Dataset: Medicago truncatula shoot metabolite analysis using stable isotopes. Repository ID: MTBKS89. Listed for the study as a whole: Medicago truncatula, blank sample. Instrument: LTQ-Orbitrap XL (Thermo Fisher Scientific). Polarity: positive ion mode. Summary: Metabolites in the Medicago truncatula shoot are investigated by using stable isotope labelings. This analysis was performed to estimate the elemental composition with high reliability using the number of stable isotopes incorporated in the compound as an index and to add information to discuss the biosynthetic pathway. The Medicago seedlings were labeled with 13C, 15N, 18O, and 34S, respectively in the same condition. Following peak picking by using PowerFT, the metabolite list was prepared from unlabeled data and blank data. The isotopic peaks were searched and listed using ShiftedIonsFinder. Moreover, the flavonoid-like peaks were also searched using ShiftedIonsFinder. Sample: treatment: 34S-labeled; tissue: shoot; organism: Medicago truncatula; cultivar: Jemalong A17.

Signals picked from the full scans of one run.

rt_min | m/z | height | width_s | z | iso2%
29.57 | 498.255 | 1.3e5 | 26 | 1 | -
29.57 | 519.240 | 1.2e5 | 12 | - | -
29.61 | 425.165 | 1.7e5 | 14 | 1 | -
29.61 | 232.078 | 1.3e5 | 12 | - | -
29.65 | 425.202 | 6.0e5 | 12 | 1 | -
29.65 | 503.246 | 5.4e5 | 12 | 1 | -
29.65 | 593.353 | 4.2e5 | 14 | 1 | -
29.65 | 260.109 | 1.4e5 | 12 | - | -
29.69 | 971.484 | 4.0e5 | 12 | 1 | 15
29.73 | 209.154 | 1.1e5 | 12 | 1 | -
29.73 | 483.244 | 1.0e5 | 12 | - | -
29.77 | 647.271 | 2.6e5 | 21 | 1 | 9
29.77 | 523.311 | 1.1e5 | 14 | - | -
29.81 | 713.335 | 2.9e5 | 12 | 1 | -
29.81 | 708.380 | 1.9e5 | 12 | 1 | -
29.85 | 674.323 | 1.3e5 | 10 | - | -
29.85 | 574.180 | 1.1e5 | 10 | - | -
29.89 | 757.362 | 5.0e5 | 12 | 1 | 8
29.89 | 752.406 | 4.2e5 | 9 | 1 | -
29.89 | 589.756 | 1.5e5 | 14 | 2 | -
29.89 | 1062.548 | 1.4e5 | 12 | 1 | -
29.89 | 1121.514 | 1.4e5 | 12 | 1 | 18
29.89 | 122.170 | 1.0e5 | 12 | - | -
29.89 | 735.380 | 9.5e4 | 9 | - | -
29.93 | 659.309 | 1.2e5 | 9 | 2 | -
29.97 | 981.503 | 4.4e5 | 11 | 1 | 16
29.97 | 519.751 | 3.9e5 | 11 | 2 | -
29.97 | 106.614 | 3.4e5 | 11 | - | -
29.97 | 678.266 | 2.5e5 | 11 | 1 | -
29.97 | 106.725 | 1.8e5 | 9 | - | -
29.97 | 425.178 | 1.7e5 | 11 | - | -
29.97 | 499.238 | 1.6e5 | 11 | 2 | -
30.01 | 229.588 | 5.6e5 | 11 | 2 | -
30.01 | 401.178 | 5.5e5 | 9 | 1 | -
30.01 | 796.432 | 5.3e5 | 11 | 1 | 11
30.01 | 420.223 | 4.0e5 | 11 | 1 | -
30.01 | 801.388 | 2.8e5 | 11 | 1 | -
30.01 | 209.075 | 2.5e5 | 11 | - | -
30.01 | 398.170 | 1.9e5 | 9 | - | -
30.01 | 218.080 | 1.8e5 | 9 | - | -
